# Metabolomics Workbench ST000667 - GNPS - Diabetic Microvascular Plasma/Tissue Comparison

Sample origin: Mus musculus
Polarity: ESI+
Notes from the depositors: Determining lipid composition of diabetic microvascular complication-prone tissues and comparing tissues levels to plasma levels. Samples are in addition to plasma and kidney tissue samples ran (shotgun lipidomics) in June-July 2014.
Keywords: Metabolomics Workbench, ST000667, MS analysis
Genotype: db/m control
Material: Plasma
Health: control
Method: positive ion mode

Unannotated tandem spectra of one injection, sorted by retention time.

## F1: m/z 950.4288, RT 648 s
w 0-5%: 603.5531, 612.8985, 614.8917, 947.3148
m 5-25%: 613.8632, 631.5670, 644.9377, 646.9641
s 25-60%: 613.8922
vs 60-100%: 645.9467

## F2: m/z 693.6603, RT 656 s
w 0-5%: 147.1174, 161.1343, 243.2102
vs 60-100%: 369.3520, 370.3553

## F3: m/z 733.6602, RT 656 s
w 0-5%: 117.0972
m 5-25%: 674.6194
s 25-60%: 59.0629
vs 60-100%: 733.6578

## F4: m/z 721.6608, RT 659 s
w 0-5%: 161.1284
m 5-25%: 369.3745, 371.3611, 397.1217, 398.3822, 399.3819, 400.3899, 451.2234, 704.6477
s 25-60%: 370.3592, 383.3563
vs 60-100%: 59.0630

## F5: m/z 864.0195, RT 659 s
w 0-5%: 535.5064, 564.4903, 590.6228, 810.8503, 828.8364, 846.7131
m 5-25%: 563.5899, 566.5616, 577.5065, 578.5163, 578.5536, 589.5436, 589.5701, 591.5683, 592.5790, 604.5486, 828.8904, 846.8959
s 25-60%: 563.5377, 590.5623, 846.8087
vs 60-100%: 564.5444

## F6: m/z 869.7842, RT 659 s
m 5-25%: 579.5328
s 25-60%: 580.5367
vs 60-100%: 581.5402, 582.5434

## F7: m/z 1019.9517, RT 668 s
w 0-5%: 737.6935
m 5-25%: 369.3521, 937.8154
s 25-60%: 1019.9574
vs 60-100%: 825.8156

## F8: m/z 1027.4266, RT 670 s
w 0-5%: 616.9229
m 5-25%: 633.9283, 635.9331, 760.0254, 902.3485
vs 60-100%: 634.9332, 1027.4291

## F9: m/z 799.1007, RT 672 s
w 0-5%: 370.3524, 393.0380, 587.0569, 738.5792
m 5-25%: 799.1092
s 25-60%: 217.0178, 605.0748
vs 60-100%: 411.0458

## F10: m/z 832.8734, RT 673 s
w 0-5%: 263.2363, 505.4855, 531.5077, 561.4803, 573.5570, 587.5737, 757.7895, 797.8469, 815.7742
m 5-25%: 815.8477
s 25-60%: 533.5263, 561.5585
vs 60-100%: 535.5435, 559.5443

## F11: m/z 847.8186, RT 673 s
w 0-5%: 195.0369, 195.0462, 549.4852, 550.4808, 575.5029, 743.4532, 787.7857, 803.7142, 829.8419, 830.8391
m 5-25%: 59.0627, 565.5558, 576.3801, 576.4996, 591.5716, 661.5900, 662.6068, 787.6248, 812.8727, 830.9037
s 25-60%: 830.8788
vs 60-100%: 847.8189

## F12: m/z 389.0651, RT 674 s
w 0-5%: 152.9892
m 5-25%: 134.9782, 371.0542, 389.0620
s 25-60%: 116.9687
vs 60-100%: 195.0359
